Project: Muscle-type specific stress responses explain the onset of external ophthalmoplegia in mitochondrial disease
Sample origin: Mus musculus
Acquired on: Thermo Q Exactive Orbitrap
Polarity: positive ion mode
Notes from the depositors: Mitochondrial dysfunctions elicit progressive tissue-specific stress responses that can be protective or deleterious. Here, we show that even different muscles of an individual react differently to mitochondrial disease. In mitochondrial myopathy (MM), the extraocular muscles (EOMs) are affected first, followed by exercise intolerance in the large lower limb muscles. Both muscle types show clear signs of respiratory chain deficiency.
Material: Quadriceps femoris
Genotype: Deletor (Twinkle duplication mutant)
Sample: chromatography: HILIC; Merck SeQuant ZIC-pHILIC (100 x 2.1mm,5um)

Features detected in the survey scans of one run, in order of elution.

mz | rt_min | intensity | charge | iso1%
190.823 | 9.15 | 1.5e6 | - | -
61.040 | 9.15 | 1.5e6 | - | -
59.061 | 9.15 | 1.2e6 | - | -
100.076 | 9.15 | 1.0e6 | - | -
282.156 | 9.15 | 8.8e5 | 1 | 17
97.040 | 9.15 | 7.1e5 | - | -
194.118 | 9.15 | 6.3e5 | - | -
172.858 | 9.15 | 5.0e5 | - | -
116.107 | 9.15 | 5.0e5 | - | -
132.077 | 9.15 | 4.7e5 | - | -
148.097 | 9.15 | 4.0e5 | - | -
69.045 | 9.15 | 4.0e5 | - | -
81.988 | 9.15 | 3.8e5 | - | -
70.065 | 9.15 | 3.8e5 | - | -
113.107 | 9.15 | 3.8e5 | - | -
88.076 | 9.15 | 3.4e5 | - | -
136.062 | 9.15 | 3.4e5 | - | -
560.630 | 9.15 | 3.0e5 | - | -
138.066 | 9.15 | 3.0e5 | - | -
468.588 | 9.15 | 2.6e5 | - | -
74.060 | 9.15 | 2.3e5 | - | -
248.788 | 9.15 | 2.2e5 | - | -
98.926 | 9.15 | 2.1e5 | - | -
117.102 | 9.15 | 2.0e5 | - | -
96.922 | 9.15 | 2.0e5 | - | -
434.650 | 9.15 | 2.0e5 | - | -
86.096 | 9.15 | 1.9e5 | - | -
89.071 | 9.15 | 1.8e5 | - | -
464.593 | 9.15 | 1.8e5 | - | -
147.113 | 9.15 | 1.6e5 | - | -
115.123 | 9.15 | 1.5e5 | - | -
147.022 | 9.15 | 1.4e5 | - | -
316.728 | 9.17 | 1.7e6 | - | -
222.113 | 9.17 | 7.1e5 | 1 | 18
362.715 | 9.17 | 4.1e5 | - | -
562.628 | 9.17 | 3.6e5 | - | -
360.717 | 9.17 | 3.4e5 | - | -
560.486 | 9.17 | 3.3e5 | - | -
500.627 | 9.17 | 3.1e5 | - | -
538.601 | 9.17 | 2.7e5 | - | -
512.577 | 9.17 | 2.7e5 | - | -
156.102 | 9.17 | 2.6e5 | - | -
498.629 | 9.17 | 2.5e5 | - | -
404.665 | 9.17 | 2.4e5 | - | -
203.139 | 9.17 | 2.3e5 | - | -
534.606 | 9.17 | 2.3e5 | - | -
290.780 | 9.17 | 2.0e5 | - | -
220.900 | 9.17 | 1.9e5 | - | -
423.085 | 9.17 | 1.9e5 | - | -
478.598 | 9.17 | 1.6e5 | - | -
192.821 | 9.17 | 1.6e5 | - | -
315.761 | 9.17 | 1.6e5 | - | -
440.642 | 9.17 | 1.5e5 | - | -
142.083 | 9.17 | 1.4e5 | - | -
458.634 | 9.17 | 1.4e5 | - | -
540.599 | 9.17 | 1.4e5 | - | -
338.688 | 9.18 | 2.5e6 | - | -
264.756 | 9.18 | 2.4e6 | - | -
334.694 | 9.18 | 2.3e6 | - | -
318.725 | 9.18 | 2.0e6 | - | -
412.621 | 9.18 | 1.3e6 | - | -
400.671 | 9.18 | 1.3e6 | - | -
410.623 | 9.18 | 1.2e6 | - | -
398.673 | 9.18 | 1.0e6 | - | -
320.722 | 9.18 | 9.8e5 | - | -
340.686 | 9.18 | 8.8e5 | - | -
486.554 | 9.18 | 8.6e5 | - | -
392.657 | 9.18 | 8.2e5 | - | -
402.668 | 9.18 | 7.1e5 | - | -
414.618 | 9.18 | 6.9e5 | - | -
408.626 | 9.18 | 6.6e5 | - | -
484.556 | 9.18 | 6.4e5 | - | -
266.753 | 9.18 | 5.9e5 | - | -
394.655 | 9.18 | 5.7e5 | - | -
488.551 | 9.18 | 5.0e5 | - | -
390.660 | 9.18 | 4.2e5 | - | -
462.671 | 9.18 | 4.1e5 | - | -
474.603 | 9.18 | 3.8e5 | - | -
536.604 | 9.18 | 3.7e5 | - | -
241.829 | 9.18 | 3.0e5 | - | -
476.600 | 9.18 | 3.0e5 | - | -
564.625 | 9.18 | 2.9e5 | - | -
482.559 | 9.18 | 2.9e5 | - | -
558.488 | 9.18 | 2.9e5 | - | -
416.616 | 9.18 | 2.6e5 | - | -
239.832 | 9.18 | 2.5e5 | - | -
396.652 | 9.18 | 2.4e5 | - | -
548.535 | 9.18 | 2.1e5 | - | -
456.637 | 9.18 | 1.9e5 | - | -
550.533 | 9.18 | 1.8e5 | - | -
562.483 | 9.18 | 1.8e5 | - | -
586.509 | 9.18 | 1.7e5 | - | -
218.902 | 9.18 | 1.6e5 | - | -
574.559 | 9.18 | 1.6e5 | - | -
610.536 | 9.18 | 1.4e5 | - | -
636.559 | 9.18 | 1.4e5 | - | -
584.512 | 9.18 | 1.4e5 | - | -
246.790 | 9.20 | 1.1e6 | - | -
286.785 | 9.20 | 5.8e5 | - | -
436.647 | 9.20 | 3.2e5 | - | -
